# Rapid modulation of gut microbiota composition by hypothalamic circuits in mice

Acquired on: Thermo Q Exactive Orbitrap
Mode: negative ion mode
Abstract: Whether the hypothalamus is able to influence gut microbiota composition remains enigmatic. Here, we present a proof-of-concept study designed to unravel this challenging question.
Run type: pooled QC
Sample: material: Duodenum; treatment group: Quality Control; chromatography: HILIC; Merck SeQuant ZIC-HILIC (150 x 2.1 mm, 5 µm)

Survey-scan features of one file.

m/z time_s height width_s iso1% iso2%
197.0675 1106 3.4e4 29 - -
83.0256 1109 1.4e5 411 - -
92.9287 1109 6.8e4 35 - -
399.2754 1112 1.3e5 122 - -
159.9731 1112 7.9e4 35 - -
224.9998 1112 6.7e4 176 - -
403.3067 1112 5.8e4 263 - -
117.0571 1112 4.3e4 96 - -
88.0045 1112 3.9e4 32 - -
116.9085 1112 3.7e4 32 - -
467.3020 1112 3.6e4 19 - -
255.9217 1112 2.8e4 39 - -
187.9351 1112 2.7e4 16 - -
71.0139 1115 1.8e5 231 - -
118.9053 1115 4.9e4 109 - -
173.9664 1115 3.1e4 55 - -
210.9321 1115 3.0e4 35 - -
259.9337 1115 2.9e4 32 - -
214.9540 1119 4.2e4 48 - -
179.9037 1119 2.6e4 22 - -
453.3048 1122 5.9e4 64 - -
316.9482 1122 5.7e4 35 - -
137.0467 1122 4.0e4 51 - -
343.8940 1122 3.3e4 26 - -
91.9911 1125 7.1e4 26 - -
295.2275 1128 3.3e4 19 - -
104.9551 1131 7.1e4 80 - -
423.2752 1135 6.6e4 145 - -
210.8678 1135 6.2e4 77 - -
194.0830 1135 5.4e4 186 - -
114.9911 1135 4.1e4 112 - -
216.8846 1135 4.0e4 22 - -
178.9213 1135 3.3e4 26 - -
232.1305 1138 5.5e4 16 - -
180.0676 1138 3.3e4 13 - -
255.8221 1141 5.2e5 26 - -
257.8192 1141 4.9e5 26 - -
90.9941 1141 1.7e5 35 - -
259.8157 1141 1.4e5 22 - -
240.9110 1141 5.5e4 189 - -
315.8335 1141 5.2e4 29 - -
188.9501 1141 4.9e4 199 - -
155.8754 1141 4.6e4 71 - -
88.9886 1141 4.0e4 35 - -
238.9321 1141 3.4e4 19 - -
271.2279 1141 3.3e4 51 - -
177.0413 1141 2.6e4 19 - -
68.9958 1144 3.0e5 26 - -
299.9189 1144 8.7e4 26 - -
187.9425 1144 6.2e4 42 - -
157.8844 1144 6.0e4 151 - -
317.8305 1144 4.5e4 22 - -
265.8505 1144 4.0e4 48 - -
216.8849 1144 3.7e4 26 - -
136.9111 1144 3.3e4 32 - -
145.9428 1144 3.2e4 29 - -
125.8743 1144 3.0e4 19 - -
91.0278 1148 4.4e5 45 - -
185.0938 1148 3.7e4 22 - -
226.0654 1148 3.5e4 35 - -
239.9039 1151 8.1e4 71 - -
124.0085 1151 6.1e4 29 - -
122.8956 1154 1.8e5 109 - -
168.8880 1154 1.4e5 83 - -
235.9264 1154 1.1e5 32 - -
226.9096 1154 6.8e4 51 - -
205.8402 1154 5.2e4 35 - -
219.0149 1154 4.8e4 55 - -
260.9160 1154 4.1e4 35 - -
119.0362 1154 3.7e4 35 - -
190.9293 1157 5.9e5 852 - -
197.8528 1157 3.6e5 26 - -
168.8372 1157 3.5e5 22 - -
245.8948 1157 3.4e5 35 - -
195.8559 1157 2.9e5 22 - -
172.8308 1157 2.8e5 26 - -
174.8298 1157 1.1e5 26 - -
240.9024 1157 7.0e4 87 - -
146.9245 1157 5.9e4 55 - -
213.9174 1157 5.5e4 77 - -
170.8850 1157 5.2e4 90 - -
147.0310 1157 4.9e4 87 - -
128.8793 1157 4.2e4 55 - -
144.9929 1157 3.8e4 84 - -
170.8342 1160 5.6e5 22 - -
116.0366 1160 2.4e5 22 - -
142.0520 1160 2.1e5 19 - -
228.9991 1160 1.6e5 87 - -
199.8502 1160 1.5e5 22 - -
158.0833 1160 1.4e5 16 - -
201.1251 1160 5.5e4 48 - -
180.0674 1160 5.4e4 16 - -
134.0505 1160 5.4e4 83 - -
176.8267 1160 4.4e4 22 - -
126.0210 1160 4.4e4 38 - -
189.8706 1160 4.0e4 16 - -
265.8767 1160 3.5e4 26 - -
91.0282 1164 4.5e5 13 - -
161.8768 1164 4.0e5 173 - -
102.0206 1164 3.4e5 19 - -
197.8086 1164 3.3e5 26 - -
195.8116 1164 2.3e5 29 - -
224.9092 1164 1.1e5 93 - -
187.0983 1164 8.5e4 16 - -
201.8485 1164 7.1e4 22 - -
192.0674 1164 7.0e4 29 - -
209.9197 1164 6.2e4 90 - -
154.0587 1164 4.7e4 22 - -
173.0941 1164 4.7e4 58 - -
185.0575 1164 4.6e4 61 - -
118.0241 1164 3.9e4 39 - -
159.0674 1164 3.3e4 35 - -
188.8623 1167 2.1e5 116 - -
209.9496 1167 8.4e4 125 - -
375.2755 1167 8.2e4 87 - -
137.0256 1167 5.9e4 183 - -
182.9796 1167 5.9e4 35 - -
195.9064 1167 4.2e4 61 - -
164.9484 1167 2.4e4 29 - -
90.9804 1170 3.6e5 23 - -
212.8853 1170 2.7e5 109 - -
190.8595 1170 1.2e5 112 - -
182.9975 1170 9.3e4 68 - -
188.8955 1170 9.2e4 64 - -
182.9972 1170 8.1e4 61 - -
124.0416 1170 6.0e4 61 - -
130.9935 1170 5.0e4 45 - -
343.8940 1170 3.6e4 42 - -
187.9351 1170 3.1e4 39 - -
162.9834 1170 2.6e4 45 - -
68.9958 1173 2.8e5 29 - -
186.8984 1173 2.7e5 125 - -
71.0139 1173 1.8e5 273 - -
163.8740 1173 6.8e4 173 - -
72.9933 1173 6.3e4 80 - -
181.0377 1173 5.5e4 93 - -
96.0100 1173 5.1e4 23 - -
82.9466 1173 4.9e4 19 - -
172.9864 1173 3.1e4 26 - -
135.9722 1173 2.7e4 26 - -
292.9865 1173 2.4e4 26 - -
91.0165 1176 1.0e5 26 - -
88.9886 1176 5.5e4 19 - -
453.3049 1176 5.5e4 231 - -
183.8492 1176 5.3e4 74 - -
73.9708 1176 4.5e4 74 - -
248.9219 1180 1.4e5 58 - -
215.8810 1180 1.1e5 93 - -
316.9215 1180 7.7e4 51 - -
187.8728 1180 5.5e4 55 - -
199.8056 1180 5.3e4 16 - -
113.0564 1180 4.9e4 58 - -
90.9820 1183 3.7e5 23 - -
231.9438 1183 2.0e5 61 - -
113.0258 1183 6.3e4 51 - -
137.0467 1183 5.8e4 135 - -
135.9221 1183 5.0e4 45 - -
214.9541 1183 4.4e4 45 - -
295.2279 1183 3.9e4 51 - -
213.9115 1183 3.8e4 71 - -
82.9467 1186 3.9e4 22 - -
182.8974 1186 3.3e4 42 - -
159.0787 1189 6.8e4 16 - -
129.0330 1189 3.7e4 22 - -
162.9411 1192 1.4e5 61 - -
115.0414 1192 7.0e4 279 - -
92.9287 1192 6.2e4 39 - -
190.0187 1192 4.2e4 48 - -
191.8629 1192 4.1e4 32 - -
92.9755 1196 1.3e5 376 - -
136.9111 1196 4.4e4 19 - -
178.9214 1196 4.1e4 22 - -
69.0095 1196 3.7e4 80 - -
175.0258 1199 5.7e4 51 - -
118.9053 1199 4.3e4 13 - -
172.9422 1199 3.9e4 19 - -
137.0367 1202 4.6e4 67 - -
142.9829 1202 3.5e4 35 - -
124.8923 1205 7.3e4 39 - -
216.8851 1205 4.3e4 29 - -
112.0417 1205 4.2e4 35 - -
180.0675 1205 3.8e4 68 - -
156.0677 1205 3.2e4 39 - -
213.8838 1208 1.1e5 39 - -
170.9453 1208 5.8e4 58 - -
117.0571 1208 4.8e4 68 - -
165.8376 1208 3.4e4 45 - -
74.0249 1208 3.1e4 19 - -
146.0294 1208 3.0e4 29 - -
82.9466 1208 2.9e4 26 - -
68.9958 1212 2.6e5 26 - -
126.0210 1212 3.7e4 48 - -
185.0575 1212 3.5e4 29 - -
61.9901 1212 2.9e4 19 - -
130.0885 1215 5.0e4 48 - -
219.0150 1215 4.8e4 32 - -
182.9805 1221 9.0e4 23 - -
186.8650 1221 6.4e4 32 - -
91.0325 1221 4.4e4 36 - -
118.9053 1221 4.0e4 58 - -
